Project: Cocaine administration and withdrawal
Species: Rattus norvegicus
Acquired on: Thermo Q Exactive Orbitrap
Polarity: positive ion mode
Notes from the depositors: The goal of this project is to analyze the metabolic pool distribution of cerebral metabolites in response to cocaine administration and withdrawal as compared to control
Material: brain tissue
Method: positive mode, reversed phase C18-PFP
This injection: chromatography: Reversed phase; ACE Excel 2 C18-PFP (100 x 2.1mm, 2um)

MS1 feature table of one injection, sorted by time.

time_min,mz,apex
3.12,746.4,4.2e4
3.12,661.3,4.1e4
3.12,670.6,3.9e4
3.12,827.6,3.5e4
3.12,846.1,3.5e4
3.12,819.6,3.4e4
3.12,820.5,3.2e4
3.12,745.5,3.1e4
3.12,800.2,3.0e4
3.12,691.3,2.9e4
3.12,686.6,2.7e4
3.12,585.4,2.5e4
3.12,638.6,4.4e4
3.12,834.0,3.9e4
3.12,748.9,3.6e4
3.12,765.8,3.3e4
3.12,676.4,3.2e4
3.12,646.1,2.7e4
3.12,984.1,2.5e4
3.13,378.2,9.7e4
3.13,639.5,5.8e4
3.13,968.6,4.1e4
3.13,917.4,3.5e4
3.13,636.3,3.4e4
3.14,156.1,1.1e5
3.14,993.2,1.0e5
3.14,659.5,7.2e4
3.14,649.7,6.7e4
3.14,570.4,6.7e4
3.14,680.7,5.1e4
3.14,836.9,4.6e4
3.14,926.9,4.0e4
3.14,738.9,3.7e4
3.14,769.2,3.4e4
3.14,721.0,3.4e4
3.14,722.7,3.3e4
3.14,965.9,3.2e4
3.14,833.0,3.2e4
3.14,560.4,3.2e4
3.14,567.3,2.9e4
